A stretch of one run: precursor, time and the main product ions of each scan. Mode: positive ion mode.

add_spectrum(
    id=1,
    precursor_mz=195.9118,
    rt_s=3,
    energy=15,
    msms=[
    (107.047,61),
    (118.918,42),
    (123.038,69),
    (126.109,78),
    (129.030,97),
    (132.984,42),
    (137.894,81),
    (140.890,64),
    (145.088,61),
    (145.971,44),
    (152.062,61),
    (180.163,100),
    (190.968,53)
]
)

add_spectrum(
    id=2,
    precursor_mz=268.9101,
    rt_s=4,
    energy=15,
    msms=[
    (128.870,67),
    (130.059,37),
    (132.903,90),
    (148.923,33),
    (149.905,61),
    (157.888,39),
    (167.130,45),
    (167.911,69),
    (182.936,57),
    (191.226,100),
    (200.851,61),
    (200.888,43),
    (209.921,67),
    (210.882,67),
    (213.866,33)
]
)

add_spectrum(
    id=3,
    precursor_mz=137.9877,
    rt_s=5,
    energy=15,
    msms=[
    (114.972,100),
    (124.077,94)
]
)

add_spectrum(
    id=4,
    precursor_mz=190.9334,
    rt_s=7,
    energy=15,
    msms=[
    (104.958,50),
    (107.049,65),
    (107.962,52),
    (113.951,44),
    (118.922,55),
    (134.895,83),
    (135.046,57),
    (135.057,92),
    (138.066,100),
    (152.059,77),
    (165.072,35),
    (179.859,60)
]
)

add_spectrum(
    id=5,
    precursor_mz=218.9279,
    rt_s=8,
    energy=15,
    msms=[
    (132.905,100),
    (143.180,47),
    (150.916,42),
    (156.894,42),
    (158.904,42),
    (163.078,60),
    (177.042,76),
    (180.077,44),
    (203.013,76)
]
)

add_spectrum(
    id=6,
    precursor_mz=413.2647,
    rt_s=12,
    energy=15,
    msms=[
    (169.974,21),
    (204.834,14),
    (216.847,20),
    (240.062,18),
    (245.835,22),
    (248.822,22),
    (249.833,17),
    (249.842,28),
    (251.120,30),
    (261.775,13),
    (267.841,20),
    (272.861,19),
    (288.783,20),
    (293.830,14),
    (293.860,21),
    (300.885,27),
    (309.823,38),
    (310.811,14),
    (311.802,21),
    (311.837,19),
    (327.847,16),
    (337.761,23),
    (338.271,20),
    (338.840,17),
    (353.768,26),
    (355.762,13),
    (374.844,22),
    (413.264,100)
]
)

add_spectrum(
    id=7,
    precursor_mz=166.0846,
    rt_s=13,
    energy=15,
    msms=[
    (120.081,84),
    (151.026,100),
    (151.034,75)
]
)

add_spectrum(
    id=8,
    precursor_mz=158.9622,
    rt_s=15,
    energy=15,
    msms=[
    (113.050,65),
    (113.966,35),
    (128.051,35),
    (148.839,100),
    (156.119,30)
]
)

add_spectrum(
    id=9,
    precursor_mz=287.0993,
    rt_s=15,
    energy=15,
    msms=[
    (111.004,42),
    (114.108,32),
    (128.964,14),
    (129.900,14),
    (139.876,13),
    (162.130,15),
    (181.950,14),
    (200.929,14),
    (208.890,15),
    (209.871,73),
    (209.877,100),
    (210.879,39),
    (211.877,13),
    (211.889,21),
    (212.874,24),
    (215.939,22),
    (227.881,77),
    (228.883,31),
    (229.868,30),
    (229.874,22),
    (230.873,14),
    (245.898,26),
    (250.898,18),
    (253.112,15),
    (256.871,27),
    (261.254,34),
    (269.910,30),
    (274.727,20)
]
)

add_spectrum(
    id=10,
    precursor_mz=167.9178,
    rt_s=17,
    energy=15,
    msms=[
    (113.963,100)
]
)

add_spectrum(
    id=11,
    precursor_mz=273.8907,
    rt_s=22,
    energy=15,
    msms=[
    (132.906,33),
    (133.912,50),
    (136.076,53),
    (145.874,33),
    (148.920,26),
    (149.906,29),
    (161.129,33),
    (170.930,26),
    (172.858,29),
    (174.967,74),
    (179.110,33),
    (193.908,29),
    (194.913,100),
    (195.912,34),
    (200.879,38),
    (214.916,40)
]
)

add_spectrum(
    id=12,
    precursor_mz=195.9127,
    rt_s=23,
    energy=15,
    msms=[
    (104.976,57),
    (110.928,28),
    (112.090,35),
    (119.888,28),
    (123.958,37),
    (136.088,33),
    (136.910,39),
    (143.992,43),
    (151.192,69),
    (154.072,31),
    (156.961,43),
    (156.972,85),
    (157.100,35),
    (188.003,31),
    (191.035,100)
]
)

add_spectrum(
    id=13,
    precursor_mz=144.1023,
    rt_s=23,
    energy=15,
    msms=[
    (134.055,30),
    (139.648,27),
    (144.106,100)
]
)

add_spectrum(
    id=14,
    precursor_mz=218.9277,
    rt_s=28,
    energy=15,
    msms=[
    (105.956,62),
    (136.929,85),
    (137.980,96),
    (141.123,54),
    (143.075,58),
    (149.928,100)
]
)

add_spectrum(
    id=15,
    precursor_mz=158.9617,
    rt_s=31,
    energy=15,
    msms=[
    (102.943,45),
    (107.048,60),
    (107.058,66),
    (109.008,76),
    (123.092,42),
    (128.056,82),
    (128.063,100),
    (146.820,42),
    (147.907,89)
]
)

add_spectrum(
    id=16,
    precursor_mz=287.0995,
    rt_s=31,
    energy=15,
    msms=[
    (144.100,13),
    (144.104,10),
    (169.919,12),
    (174.900,11),
    (184.944,8),
    (200.932,8),
    (208.885,10),
    (209.872,100),
    (209.940,10),
    (210.876,19),
    (211.872,8),
    (224.908,29),
    (226.286,18),
    (227.267,12),
    (227.883,10),
    (227.894,10),
    (228.891,10),
    (229.877,13),
    (244.740,29),
    (245.891,16),
    (245.896,17),
    (250.900,28)
]
)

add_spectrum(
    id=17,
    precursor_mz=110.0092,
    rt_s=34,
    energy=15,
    msms=[
    (105.407,100),
    (107.024,95)
]
)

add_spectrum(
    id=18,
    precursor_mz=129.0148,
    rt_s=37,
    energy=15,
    msms=[
    (114.926,48),
    (122.996,100)
]
)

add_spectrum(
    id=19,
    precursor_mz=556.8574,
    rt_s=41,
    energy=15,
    msms=[
    (112.895,98),
    (114.894,58),
    (164.927,19),
    (180.906,41),
    (186.910,29),
    (196.877,100),
    (196.882,49),
    (202.883,30),
    (202.888,52),
    (212.848,37),
    (214.855,18),
    (218.857,52),
    (220.858,19),
    (230.031,25),
    (238.850,15),
    (244.873,46),
    (246.004,27),
    (260.843,52),
    (262.841,37),
    (276.815,16),
    (278.814,35),
    (288.858,50),
    (304.831,32),
    (322.806,20),
    (322.843,37),
    (336.774,35),
    (338.814,20),
    (366.810,18)
]
)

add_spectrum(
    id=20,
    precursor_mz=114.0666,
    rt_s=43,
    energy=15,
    msms=[
    (114.065,100),
    (114.070,42)
]
)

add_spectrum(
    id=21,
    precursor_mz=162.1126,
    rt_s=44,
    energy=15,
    msms=[
    (102.093,100),
    (103.038,34),
    (122.094,15),
    (136.052,21),
    (162.115,51)
]
)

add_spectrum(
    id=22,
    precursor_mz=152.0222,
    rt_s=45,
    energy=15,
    msms=[
    (109.052,85),
    (109.077,81),
    (110.072,92),
    (113.961,100)
]
)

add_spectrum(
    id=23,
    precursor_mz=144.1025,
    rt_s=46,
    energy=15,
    msms=[
    (102.056,2),
    (144.102,100)
]
)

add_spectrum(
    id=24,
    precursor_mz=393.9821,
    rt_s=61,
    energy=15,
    msms=[
    (113.973,83),
    (114.064,100),
    (118.918,43),
    (125.979,43),
    (129.972,64),
    (131.028,40),
    (131.070,37),
    (131.952,66),
    (133.998,50),
    (139.038,47),
    (147.982,37),
    (148.096,39),
    (155.954,47),
    (156.075,47),
    (156.954,59),
    (168.063,51),
    (175.963,59),
    (182.068,43),
    (197.017,37),
    (210.972,39),
    (220.064,67),
    (220.100,56),
    (231.049,53),
    (238.958,39),
    (252.829,37),
    (258.116,43),
    (293.040,43),
    (306.106,49)
]
)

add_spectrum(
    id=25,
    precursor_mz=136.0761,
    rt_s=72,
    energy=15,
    msms=[
    (107.051,100),
    (110.446,48),
    (122.035,76),
    (136.073,85)
]
)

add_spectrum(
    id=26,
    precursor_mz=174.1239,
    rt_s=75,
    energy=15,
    msms=[
    (101.942,37),
    (108.081,18),
    (110.004,13),
    (111.012,21),
    (115.965,16),
    (118.922,36),
    (122.974,29),
    (132.080,13),
    (136.170,28),
    (146.062,13),
    (147.044,17),
    (162.055,15),
    (174.122,100),
    (174.126,53)
]
)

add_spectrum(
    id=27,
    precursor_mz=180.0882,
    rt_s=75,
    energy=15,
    msms=[
    (106.065,33),
    (109.028,15),
    (109.065,13),
    (109.080,12),
    (110.035,100),
    (116.049,27),
    (117.057,32),
    (119.058,42),
    (123.046,47),
    (123.096,18),
    (124.051,25),
    (135.029,32),
    (136.075,54),
    (138.065,23),
    (139.989,32),
    (144.046,44),
    (147.052,13),
    (149.073,14),
    (150.028,25),
    (151.061,39),
    (151.066,22),
    (152.058,22),
    (158.907,19),
    (160.969,18),
    (165.066,20),
    (180.087,26)
]
)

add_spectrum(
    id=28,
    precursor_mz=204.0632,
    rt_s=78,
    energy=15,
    msms=[
    (107.053,76),
    (126.126,80),
    (130.064,76),
    (131.050,60),
    (131.062,92),
    (134.057,64),
    (144.100,91),
    (147.086,56),
    (148.909,84),
    (160.072,66),
    (161.071,68),
    (162.054,80),
    (166.979,100),
    (186.077,92),
    (187.090,76),
    (188.062,92)
]
)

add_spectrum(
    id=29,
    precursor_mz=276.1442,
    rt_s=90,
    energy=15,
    msms=[
    (104.050,67),
    (115.043,35),
    (119.053,27),
    (131.920,33),
    (144.101,31),
    (146.081,29),
    (151.042,42),
    (156.066,34),
    (157.023,27),
    (158.062,37),
    (168.824,42),
    (173.053,31),
    (174.055,27),
    (176.053,31),
    (183.967,28),
    (190.035,33),
    (192.867,37),
    (196.070,27),
    (199.059,54),
    (201.044,65),
    (204.943,46),
    (206.120,41),
    (216.110,28),
    (223.942,29),
    (249.939,33),
    (267.108,33),
    (271.770,42),
    (276.145,100)
]
)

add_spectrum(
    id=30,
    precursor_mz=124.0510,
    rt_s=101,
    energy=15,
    msms=[
    (102.885,100),
    (107.062,51)
]
)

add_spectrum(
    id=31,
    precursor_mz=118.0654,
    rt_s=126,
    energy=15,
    msms=[
    (103.060,86),
    (118.065,100)
]
)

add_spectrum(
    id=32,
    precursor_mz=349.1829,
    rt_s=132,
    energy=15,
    msms=[
    (102.041,1),
    (109.076,1),
    (117.035,1),
    (117.055,1),
    (142.051,1),
    (146.066,1),
    (147.070,1),
    (154.062,1),
    (158.057,1),
    (158.975,1),
    (159.078,1),
    (169.099,1),
    (172.135,1),
    (173.031,1),
    (177.058,1),
    (192.096,1),
    (208.133,1),
    (209.174,1),
    (249.115,1),
    (280.971,1),
    (349.182,100)
]
)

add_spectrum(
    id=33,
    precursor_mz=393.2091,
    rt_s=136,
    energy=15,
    msms=[
    (393.209,100)
]
)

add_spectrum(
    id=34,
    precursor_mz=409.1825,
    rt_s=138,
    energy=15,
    msms=[
    (103.055,6),
    (143.084,5),
    (153.025,6),
    (181.015,6),
    (181.020,7),
    (188.106,6),
    (199.027,11),
    (232.072,4),
    (235.064,6),
    (235.097,8),
    (349.182,20),
    (350.188,100),
    (351.183,12),
    (351.191,32),
    (352.187,5)
]
)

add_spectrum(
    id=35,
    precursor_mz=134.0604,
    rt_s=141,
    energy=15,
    msms=[
    (119.072,100)
]
)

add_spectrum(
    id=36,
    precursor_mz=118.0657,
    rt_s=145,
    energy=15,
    msms=[
    (100.688,2),
    (118.066,100)
]
)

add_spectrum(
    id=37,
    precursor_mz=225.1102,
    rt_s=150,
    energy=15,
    msms=[
    (106.072,6),
    (109.062,14),
    (116.051,12),
    (117.061,8),
    (127.055,16),
    (127.983,8),
    (128.062,33),
    (128.067,11),
    (129.072,8),
    (131.070,6),
    (136.074,6),
    (137.152,6),
    (139.055,8),
    (149.023,22),
    (154.066,12),
    (155.047,6),
    (157.065,100),
    (163.098,11),
    (167.049,16),
    (168.083,10),
    (184.051,16),
    (185.059,12),
    (187.079,6),
    (187.999,11),
    (199.084,8),
    (200.042,6),
    (200.046,8),
    (207.123,6)
]
)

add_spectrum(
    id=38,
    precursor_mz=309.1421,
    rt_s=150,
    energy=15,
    msms=[
    (121.064,24),
    (133.067,26),
    (133.103,21),
    (134.060,26),
    (144.996,18),
    (147.000,22),
    (147.014,19),
    (148.077,23),
    (158.031,21),
    (160.003,22),
    (160.008,41),
    (162.024,27),
    (166.072,18),
    (172.005,33),
    (172.010,48),
    (178.022,19),
    (184.991,20),
    (188.003,48),
    (188.999,21),
    (190.018,100),
    (206.014,30),
    (209.950,19),
    (212.090,39),
    (218.016,22),
    (220.044,21),
    (250.110,19),
    (267.026,17),
    (294.078,18)
]
)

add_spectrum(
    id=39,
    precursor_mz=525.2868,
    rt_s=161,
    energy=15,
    msms=[
    (445.437,1),
    (525.287,100)
]
)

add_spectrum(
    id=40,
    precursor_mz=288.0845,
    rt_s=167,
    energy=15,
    msms=[
    (115.051,60),
    (115.057,46),
    (116.061,44),
    (122.058,47),
    (124.075,84),
    (127.023,41),
    (133.983,69),
    (143.068,64),
    (147.030,53),
    (147.984,100),
    (157.061,56),
    (160.075,43),
    (163.992,57),
    (170.061,96),
    (172.074,70),
    (175.036,53),
    (178.088,56),
    (184.074,51),
    (184.081,56),
    (187.041,57),
    (187.086,46),
    (196.076,69),
    (200.245,73),
    (224.068,46),
    (226.029,44),
    (256.136,46),
    (260.123,46),
    (288.086,51)
]
)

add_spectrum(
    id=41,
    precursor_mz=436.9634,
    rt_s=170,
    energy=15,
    msms=[
    (118.063,18),
    (125.058,17),
    (135.081,24),
    (140.989,20),
    (160.075,25),
    (163.005,34),
    (165.022,67),
    (166.084,25),
    (170.108,21),
    (173.060,36),
    (186.107,37),
    (219.063,18),
    (219.111,18),
    (232.987,100),
    (235.019,24),
    (240.121,33),
    (243.122,17),
    (244.979,20),
    (246.117,33),
    (260.061,25),
    (261.030,23),
    (261.145,73),
    (263.094,18),
    (263.121,45),
    (264.130,18),
    (336.221,28),
    (382.717,17),
    (429.767,29)
]
)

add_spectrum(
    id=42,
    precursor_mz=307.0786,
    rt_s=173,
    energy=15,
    msms=[
    (147.009,7),
    (147.014,19),
    (147.984,100),
    (148.987,5),
    (163.008,74),
    (164.007,5),
    (165.024,7),
    (173.079,4),
    (226.971,6),
    (226.977,7)
]
)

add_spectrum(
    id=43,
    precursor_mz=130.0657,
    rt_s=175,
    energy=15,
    msms=[
    (103.055,79),
    (130.066,100)
]
)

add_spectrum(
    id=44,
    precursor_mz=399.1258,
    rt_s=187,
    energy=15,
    msms=[
    (105.071,43),
    (111.078,68),
    (116.981,42),
    (119.092,40),
    (123.096,60),
    (124.902,45),
    (126.969,36),
    (133.100,84),
    (135.122,68),
    (137.060,39),
    (157.900,42),
    (163.111,61),
    (165.127,47),
    (181.055,66),
    (181.086,47),
    (196.989,62),
    (207.983,33),
    (215.141,36),
    (223.082,51),
    (223.088,41),
    (223.099,100),
    (224.092,33),
    (224.992,35),
    (227.117,38),
    (236.993,39),
    (294.153,34),
    (302.130,36),
    (357.305,39)
]
)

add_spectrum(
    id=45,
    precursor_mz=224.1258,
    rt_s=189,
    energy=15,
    msms=[
    (102.919,63),
    (105.028,49),
    (106.079,29),
    (121.940,48),
    (122.048,41),
    (123.844,55),
    (128.848,52),
    (132.083,44),
    (135.124,52),
    (144.994,51),
    (146.010,100),
    (149.101,32),
    (150.905,31),
    (162.885,64),
    (164.070,73),
    (167.068,38),
    (180.086,37),
    (181.052,60),
    (185.220,34),
    (186.840,48),
    (188.980,44),
    (196.147,42),
    (199.090,42),
    (199.148,58),
    (202.086,34),
    (206.073,30),
    (212.855,38),
    (218.232,45)
]
)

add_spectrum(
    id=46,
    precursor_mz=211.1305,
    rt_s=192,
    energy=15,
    msms=[
    (112.969,23),
    (115.056,100),
    (123.044,65),
    (123.057,25),
    (124.004,26),
    (127.056,62),
    (128.061,76),
    (132.903,61),
    (136.112,30),
    (142.017,29),
    (144.060,27),
    (152.039,24),
    (153.070,23),
    (157.103,33),
    (164.053,59),
    (165.057,27),
    (168.105,21),
    (170.076,35),
    (175.005,24),
    (182.070,23),
    (191.017,65),
    (197.084,30),
    (208.074,36),
    (208.079,32)
]
)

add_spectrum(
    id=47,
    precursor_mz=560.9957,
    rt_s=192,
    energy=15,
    msms=[
    (109.068,55),
    (125.966,49),
    (180.097,94),
    (191.038,81),
    (223.013,57),
    (234.049,79),
    (242.158,74),
    (242.202,83),
    (246.120,53),
    (256.115,98),
    (267.953,49),
    (267.992,49),
    (269.029,66),
    (269.070,70),
    (289.073,55),
    (337.179,87),
    (340.170,51),
    (351.102,55),
    (359.128,60),
    (360.116,77),
    (367.836,51),
    (386.115,100),
    (417.001,51),
    (447.176,68),
    (465.065,60),
    (473.062,55),
    (478.139,83),
    (521.235,60)
]
)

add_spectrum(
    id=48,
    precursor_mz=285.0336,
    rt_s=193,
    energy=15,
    msms=[
    (102.003,52),
    (108.134,57),
    (115.052,88),
    (119.086,45),
    (159.011,93),
    (164.953,46),
    (174.955,68),
    (175.041,46),
    (177.927,55),
    (185.037,65),
    (187.007,77),
    (193.785,49),
    (195.166,45),
    (204.067,42),
    (218.927,62),
    (221.087,85),
    (225.068,43),
    (225.078,76),
    (227.070,43),
    (229.100,65),
    (229.900,100),
    (241.093,46),
    (252.038,68),
    (265.767,45),
    (271.241,43),
    (271.944,51),
    (276.329,62),
    (278.042,46)
]
)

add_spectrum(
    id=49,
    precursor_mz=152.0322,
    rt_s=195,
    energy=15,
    msms=[
    (106.065,100),
    (110.070,38),
    (116.944,36),
    (122.073,46),
    (126.047,41),
    (133.054,72),
    (137.070,59)
]
)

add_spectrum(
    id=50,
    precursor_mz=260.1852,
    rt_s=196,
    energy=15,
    msms=[
    (103.057,41),
    (109.038,57),
    (117.059,93),
    (118.067,61),
    (122.028,95),
    (123.083,46),
    (128.063,55),
    (129.072,62),
    (133.102,48),
    (136.929,73),
    (147.081,50),
    (151.924,91),
    (161.060,43),
    (163.079,46),
    (166.066,71),
    (167.073,91),
    (168.926,54),
    (174.014,43),
    (175.044,100),
    (176.108,50),
    (183.093,54),
    (193.879,80),
    (197.919,93),
    (199.078,45),
    (201.090,45),
    (215.118,45),
    (227.116,50),
    (244.136,57)
]
)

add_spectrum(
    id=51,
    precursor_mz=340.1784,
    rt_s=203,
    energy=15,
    msms=[
    (123.044,41),
    (130.066,18),
    (136.076,17),
    (137.067,16),
    (137.073,34),
    (138.080,31),
    (138.130,21),
    (139.089,26),
    (167.119,100),
    (173.065,30),
    (175.993,18),
    (182.056,17),
    (190.048,48),
    (197.029,19),
    (197.084,16),
    (198.023,33),
    (205.022,20),
    (207.044,20),
    (213.079,23),
    (221.083,31),
    (231.216,34),
    (234.126,20),
    (234.246,18),
    (257.036,31),
    (263.105,17),
    (292.768,18),
    (307.097,20),
    (322.118,17)
]
)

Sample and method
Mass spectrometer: Waters SYNAPT G2-S
